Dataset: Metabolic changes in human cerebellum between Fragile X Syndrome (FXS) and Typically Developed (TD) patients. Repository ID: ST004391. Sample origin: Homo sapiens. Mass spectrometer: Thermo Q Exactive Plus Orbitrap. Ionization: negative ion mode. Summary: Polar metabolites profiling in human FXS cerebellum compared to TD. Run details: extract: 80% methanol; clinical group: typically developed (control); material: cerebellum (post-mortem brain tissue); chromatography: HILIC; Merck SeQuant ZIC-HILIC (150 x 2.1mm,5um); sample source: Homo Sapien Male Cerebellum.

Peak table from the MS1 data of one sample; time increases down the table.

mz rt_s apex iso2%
162.066 139 1.6e5 -
172.062 139 1.4e5 -
144.056 139 1.4e5 -
213.089 139 1.4e5 -
146.071 139 1.3e5 -
173.082 139 1.3e5 -
187.062 139 1.3e5 -
177.077 139 1.2e5 -
173.046 139 1.2e5 -
146.035 139 1.2e5 -
225.089 139 1.1e5 -
160.051 139 1.1e5 -
216.089 139 9.9e4 -
183.067 139 9.8e4 -
202.073 139 9.8e4 -
184.062 139 9.7e4 -
133.040 139 9.6e4 -
749.431 139 9.5e4 -
190.073 139 9.0e4 -
210.078 139 9.0e4 -
201.077 139 8.6e4 -
166.061 139 8.5e4 -
93.008 139 8.2e4 -
165.077 139 7.6e4 -
158.046 139 7.4e4 -
164.046 139 6.8e4 -
228.089 139 6.5e4 -
152.046 139 6.3e4 -
237.090 139 6.1e4 -
720.899 139 6.0e4 -
96.055 139 5.9e4 -
139.050 139 5.8e4 -
135.055 139 5.4e4 -
156.056 139 5.3e4 -
230.105 139 5.3e4 -
133.059 139 4.9e4 -
151.050 139 4.5e4 -
251.105 139 4.5e4 -
241.084 139 4.3e4 -
110.024 139 4.3e4 -
229.084 139 4.3e4 -
239.105 139 4.3e4 -
224.094 139 4.2e4 -
243.100 139 4.2e4 -
255.100 139 3.9e4 -
232.084 139 3.8e4 -
112.039 139 3.7e4 -
127.050 139 3.4e4 -
244.084 139 3.2e4 -
252.100 139 3.2e4 -
226.073 139 3.0e4 -
226.007 139 2.8e4 -
257.116 139 2.8e4 -
267.100 139 2.8e4 -
253.084 139 2.8e4 -
282.111 139 2.7e4 -
230.068 139 2.6e4 -
227.105 139 2.6e4 -
225.007 139 2.2e5 -
448.307 139 8.3e4 -
159.102 140 1.3e5 -
341.281 140 9.1e4 -
81.714 140 3.1e4 -
340.626 140 2.9e4 -
147.027 140 2.6e4 -
785.948 141 1.0e5 -
245.130 141 5.8e4 -
743.919 141 4.4e4 -
243.171 141 2.7e4 -
514.285 142 1.4e5 -
952.501 143 9.5e4 -
145.086 143 8.7e4 -
169.086 143 3.8e4 -
229.941 143 3.7e4 -
111.044 143 3.0e4 -
228.160 143 7.1e4 -
385.052 143 3.9e4 -
425.110 143 3.8e4 -
285.126 144 1.9e5 -
182.988 144 1.7e5 -
112.984 144 1.7e5 -
938.485 144 1.4e5 -
850.469 144 1.1e5 -
182.045 144 9.2e4 -
207.012 144 7.5e4 -
149.060 144 5.1e4 -
187.133 144 4.4e4 -
183.102 144 4.1e4 -
361.118 144 3.1e4 -
780.938 144 2.7e4 -
464.302 145 2.4e5 7
586.639 145 1.9e5 -
471.245 145 6.3e4 -
254.698 145 6.0e4 -
229.156 145 5.9e4 -
238.128 145 5.0e4 -
587.642 145 4.0e4 -
515.271 145 3.9e4 -
527.148 145 3.4e4 -
731.697 146 2.5e5 -
